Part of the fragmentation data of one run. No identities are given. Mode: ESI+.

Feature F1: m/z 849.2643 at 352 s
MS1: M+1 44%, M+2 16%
745.450 100

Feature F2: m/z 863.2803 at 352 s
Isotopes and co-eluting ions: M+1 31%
863.276 100
527.164 100
695.216 31
717.202 30
746.467 14
549.146 7
849.269 7
681.210 5
703.214 5
789.412 5
359.104 4
191.047 3
381.093 3
513.157 3
528.168 3
745.462 3
771.517 3

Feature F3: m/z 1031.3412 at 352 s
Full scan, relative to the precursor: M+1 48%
695.220 100
863.288 91
527.154 89
885.266 64
717.198 35
581.018 14
746.464 14
61.019 7
120.955 7
191.037 7
208.972 7
284.960 7
298.009 7
315.102 7
334.323 7
359.093 7
375.062 7
376.091 7
377.843 7
392.903 7
415.499 7
513.135 7
531.079 7
539.252 7
549.140 7
551.448 7
628.142 7
674.390 7

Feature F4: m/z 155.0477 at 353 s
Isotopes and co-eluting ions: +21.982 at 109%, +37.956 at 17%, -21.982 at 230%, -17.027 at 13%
84.047 100
56.050 16

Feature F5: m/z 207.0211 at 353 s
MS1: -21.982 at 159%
104.059 100
106.061 100
125.842 100
127.994 100
147.039 100
195.820 100
200.234 100
201.072 100
40.940 86
76.008 86
76.982 86
81.040 86
144.053 86
144.977 86
145.957 86
151.086 86
153.863 86
158.057 86
158.940 86
166.921 86
167.162 86
167.799 86
168.803 86
169.844 86
170.878 86
171.134 86
175.806 86
176.920 86

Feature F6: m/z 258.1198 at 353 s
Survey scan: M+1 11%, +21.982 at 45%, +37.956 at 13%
104.109 100
60.082 29
86.099 23
125.005 20
184.081 16
166.070 5
98.982 4
45.033 2
84.044 2
181.030 2
240.110 2

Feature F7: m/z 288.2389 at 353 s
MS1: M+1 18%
72.081 100
288.238 95
60.081 48
189.169 48
104.112 36
130.096 36
84.087 24
175.121 24
184.077 24
229.168 24
244.243 24
253.202 24
52.928 12
70.064 12
74.061 12
82.907 12
86.100 12
96.048 12
97.070 12
98.990 12
106.089 12
125.005 12
126.071 12
128.097 12
128.918 12
129.021 12
144.918 12
156.069 12

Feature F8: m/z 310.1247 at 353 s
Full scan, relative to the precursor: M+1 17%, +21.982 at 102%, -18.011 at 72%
121.033 100
197.051 99
167.042 51
70.067 47
123.050 36
126.060 36
150.057 36
151.045 36
172.067 36
213.132 36
81.038 29
103.044 29
112.044 29
138.058 29
166.054 29
214.079 29
232.090 29
60.047 22
98.060 22
154.055 22
168.072 22
179.042 22
196.067 22
43.019 14
65.041 14
75.030 14
96.052 14
106.070 14

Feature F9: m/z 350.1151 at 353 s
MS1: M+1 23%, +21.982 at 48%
76.023 100
130.051 100
203.055 80
118.037 60
172.071 60
84.048 40
142.033 40
147.085 40
153.861 40
162.026 40
213.132 40
58.995 20
98.118 20
101.075 20
103.045 20
110.107 20
120.009 20
121.019 20
126.060 20
127.057 20
141.021 20
149.098 20
150.058 20
152.081 20
171.127 20
179.054 20
180.063 20
185.038 20

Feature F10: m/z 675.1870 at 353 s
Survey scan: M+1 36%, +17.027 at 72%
675.193 100
507.126 39
529.124 39
521.137 23
543.129 23
130.051 16
191.050 16
530.127 16
46.073 8
102.068 8
177.038 8
206.121 8
220.178 8
221.234 8
229.096 8
229.817 8
237.898 8
290.275 8
291.860 8
340.055 8
359.122 8
368.793 8
370.425 8
381.065 8
411.133 8
420.464 8
469.162 8
488.057 8

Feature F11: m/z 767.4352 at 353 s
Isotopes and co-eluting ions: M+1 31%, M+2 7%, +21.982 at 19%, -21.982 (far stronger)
767.439 100
749.400 1
750.400 1

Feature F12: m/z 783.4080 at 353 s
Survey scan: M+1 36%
767.439 100
783.413 34

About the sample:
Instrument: ABI Sciex 6600 TripleTOF
Sample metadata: run type: pooled QC; sample source: MCF-7 cell; material: Breast cancer cells; chromatography: Reversed phase; ACQUITY UPLC BEH Amide (100 x 2.1mm,1.7um); treatment: quality control
Study: Untargeted metabolomic profile in control and YEATS4 knockdown MCF-7 cells
Accession: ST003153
